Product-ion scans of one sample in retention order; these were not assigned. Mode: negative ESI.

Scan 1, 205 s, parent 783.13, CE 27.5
641.11	0.03
648.36	0.04
719.37	0.10
720.47	0.02
765.17	0.22
766.08	0.07
773.94	1.00
774.59	0.62

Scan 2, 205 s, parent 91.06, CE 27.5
59.01	0.06
70.98	0.08
88.98	0.03
90.94	1.00

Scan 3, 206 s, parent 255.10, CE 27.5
193.14	0.67
194.13	0.11
211.13	0.12
237.13	1.00
238.16	0.11
239.98	0.02

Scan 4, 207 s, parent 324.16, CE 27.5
167.05	0.09
205.07	1.00
206.22	0.16
206.91	0.03
247.08	0.03
248.97	0.26
249.95	0.10
252.13	0.02
261.49	0.10
262.27	0.33
263.29	0.08
279.31	0.10
280.19	0.37
281.19	0.09
283.13	0.10
283.92	0.03
288.08	0.03
291.18	0.06
292.07	0.04
296.25	0.02
299.10	0.02
304.89	0.11
306.12	0.92
307.13	0.17

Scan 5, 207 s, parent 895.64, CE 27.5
774.18	0.02
787.63	0.02
834.85	0.02
841.24	0.03
850.16	0.20
851.18	0.04
856.17	0.23
857.11	0.05
862.22	0.07
863.08	0.02
865.10	0.67
865.93	0.16
871.20	0.72
872.04	0.17
876.86	0.05
877.66	0.05
880.11	1.00
881.06	0.17

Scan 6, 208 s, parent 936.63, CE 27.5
859.77	0.03
866.09	0.02
873.27	0.05
881.34	0.03
883.94	0.02
892.06	0.05
896.74	0.02
898.58	0.03
904.43	0.05
905.88	1.00
907.48	0.04
913.01	0.17
914.06	0.12
914.72	0.06
917.06	0.04
917.87	0.02
918.82	0.10
919.67	0.07
927.74	0.02

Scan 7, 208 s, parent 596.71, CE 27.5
433.23	0.02
552.05	0.03
564.52	0.05
565.34	0.05
566.70	0.23
570.42	0.08
571.10	0.05
574.61	0.02
576.59	1.00
577.87	0.03
580.53	0.28
584.18	0.03
586.43	0.51
587.12	0.09

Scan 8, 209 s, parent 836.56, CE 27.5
398.24	0.04
428.23	0.06
503.34	0.04
521.37	0.41
522.31	0.13
626.45	0.04
689.41	0.04
719.41	0.03
806.53	1.00
807.57	0.43
818.47	0.28
819.42	0.11

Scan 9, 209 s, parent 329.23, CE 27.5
253.08	0.05
254.09	0.05
267.28	0.03
271.15	1.00
272.15	0.15
285.25	0.05
311.17	0.35
312.24	0.07

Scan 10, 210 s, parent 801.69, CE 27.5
724.26	0.03
756.43	0.06
757.45	0.03
783.63	0.10
784.54	0.04
792.68	1.00
793.50	0.15

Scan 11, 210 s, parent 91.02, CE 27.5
59.04	0.04
71.01	0.07
88.94	0.04
90.90	1.00

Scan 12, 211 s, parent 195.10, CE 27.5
123.04	0.04
128.99	0.02
132.96	1.00
134.01	0.04
135.08	0.02
150.01	0.03
151.08	0.13
164.02	0.03
164.88	0.05
167.14	0.04
176.99	0.41
177.92	0.14
195.05	0.02

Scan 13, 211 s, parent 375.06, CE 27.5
243.04	1.00
331.06	0.07
332.12	0.03

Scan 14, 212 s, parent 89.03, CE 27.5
88.02	0.06
88.96	1.00

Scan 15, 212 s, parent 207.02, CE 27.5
78.90	0.32
96.92	1.00
101.29	0.04
101.94	0.04
107.80	0.03
109.21	0.02
120.16	0.03
121.06	0.04
122.14	0.03
135.40	0.03
136.95	0.08
148.08	0.03
156.57	0.05
161.01	0.03
162.03	0.09
163.01	0.28
166.92	0.35
167.97	0.11
178.29	0.03
179.20	0.02
188.06	0.07
189.01	0.04
191.99	0.07
193.11	0.09
198.15	0.03
206.95	0.06

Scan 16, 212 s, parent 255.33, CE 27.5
74.11	0.12
87.05	0.12
111.15	0.04
112.03	0.03
122.89	0.07
131.06	0.66
155.23	0.04
157.04	0.03
160.98	0.09
164.98	0.12
167.08	0.09
171.21	0.03
180.06	0.13
183.17	0.04
192.87	0.26
194.97	0.05
196.16	0.03
197.14	0.04
203.18	0.05
210.13	0.35
211.21	1.00
212.13	0.35
220.18	0.03
224.27	0.07
226.05	0.04
227.09	0.16
229.42	0.07
234.12	0.16
236.46	0.38
237.18	0.68
238.12	0.09
239.55	0.06
240.23	0.10
241.31	0.06
254.93	0.38
255.63	0.04

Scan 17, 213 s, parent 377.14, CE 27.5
244.15	0.04
297.10	1.00
298.19	0.17
332.07	0.12
333.21	0.04
359.12	0.05

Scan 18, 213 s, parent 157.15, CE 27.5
99.08	0.01
101.01	0.01
103.00	0.01
110.97	0.02
111.93	0.02
113.09	0.05
113.95	0.01
115.98	0.01
124.87	0.01
125.90	0.01
127.04	0.02
128.07	0.01
128.96	0.01
138.97	0.05
157.00	1.00

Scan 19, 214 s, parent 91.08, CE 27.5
58.95	0.06
70.91	0.10
88.90	0.03
90.92	1.00

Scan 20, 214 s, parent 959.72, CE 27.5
444.04	0.03
821.66	0.03
873.72	0.03
883.91	0.03
884.86	0.02
889.70	0.03
902.33	0.04
904.73	0.17
905.46	0.15
910.86	0.04
913.68	0.13
914.75	0.13
916.30	0.05
919.42	0.17
920.03	0.30
920.77	0.12
922.39	0.02
926.75	0.20
927.76	0.17
928.81	0.84
929.52	0.12
935.68	0.37
936.35	0.19
937.15	0.09
938.09	0.03
941.86	1.00
942.60	0.81
943.36	0.04
944.45	0.03
949.95	0.02

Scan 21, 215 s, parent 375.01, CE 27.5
164.03	0.03
243.04	1.00
284.96	0.03
314.96	0.04
331.12	0.03
332.21	0.21
357.28	0.03
358.28	0.03

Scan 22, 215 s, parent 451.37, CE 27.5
225.13	1.00
226.14	0.11
333.20	0.03
351.24	0.03
367.31	0.13
368.33	0.03
433.27	0.52
434.34	0.12

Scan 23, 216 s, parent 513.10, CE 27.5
451.31	1.00
468.21	0.04
469.23	0.02
478.25	0.02
482.36	0.03
493.41	0.03
494.92	0.12
496.20	0.08

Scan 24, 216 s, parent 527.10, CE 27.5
160.02	0.03
213.91	0.11
225.19	0.02
251.79	0.03
281.32	0.05
302.10	0.04
334.36	0.06
337.16	0.03
339.12	0.03
346.16	0.03
366.72	0.03
383.09	0.05
405.98	0.05
411.31	0.06
422.12	0.04
428.81	0.11
431.41	0.09
443.01	0.06
446.07	0.03
448.40	0.07
451.33	1.00
464.22	0.09
465.75	0.05
479.43	0.03
480.15	0.05
482.39	0.15
483.45	0.28
484.15	0.25
490.37	0.03
491.68	0.12
494.12	0.06
495.51	0.17
496.92	0.03
508.24	0.26
509.33	0.20
510.34	0.09

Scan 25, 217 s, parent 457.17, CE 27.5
311.24	0.04
313.12	0.15
343.28	0.13
345.15	0.84
346.23	0.16
375.23	0.37
377.04	1.00
378.23	0.17

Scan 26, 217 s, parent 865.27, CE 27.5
383.38	0.08
445.32	0.08
454.31	0.16
455.47	0.18
604.77	0.12
606.40	0.10
613.35	0.37
632.28	0.06
641.19	1.00
642.04	0.90
673.01	0.07
690.00	0.19
690.95	0.08
699.06	0.15
737.06	0.16
738.11	0.07
750.13	0.05
755.31	0.08
756.16	0.10
764.91	0.16
765.70	0.21
766.64	0.13
801.07	0.06
802.05	0.09
824.99	0.06
827.52	0.07
830.19	0.09
832.61	0.06
833.51	0.08
834.43	0.22
846.22	0.31
847.26	0.29
848.37	0.13
850.67	0.08
855.85	0.21
856.56	0.15

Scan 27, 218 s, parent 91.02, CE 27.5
59.02	0.04
70.99	0.08
89.01	0.02
90.90	1.00

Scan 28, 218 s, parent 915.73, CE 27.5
897.69	0.09
898.51	0.04
906.71	1.00
907.59	0.17
908.20	0.03

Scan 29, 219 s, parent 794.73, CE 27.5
717.10	0.04
742.30	0.05
743.55	0.03
762.68	0.03
763.69	0.03
776.47	0.11
777.25	0.09
785.73	1.00
786.63	0.13

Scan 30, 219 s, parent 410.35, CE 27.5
128.04	0.24
146.05	0.02
153.92	0.03
219.22	0.12
263.16	0.58
264.21	0.13
281.11	0.57
282.17	0.07
292.92	0.03
329.19	0.03
330.19	0.03
331.36	0.68
348.28	0.07
365.16	0.03
366.34	0.05
367.20	0.06
374.04	0.03
391.10	0.04
392.24	1.00
393.23	0.25

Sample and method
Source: Rattus norvegicus
Instrument: Thermo Q Exactive Orbitrap
Study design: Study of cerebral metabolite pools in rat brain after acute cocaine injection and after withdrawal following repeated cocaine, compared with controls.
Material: brain tissue
Method: negative mode, reversed phase C18-PFP
Sample: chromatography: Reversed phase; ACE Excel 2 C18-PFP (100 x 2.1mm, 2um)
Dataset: Cocaine administration and withdrawal
Accession: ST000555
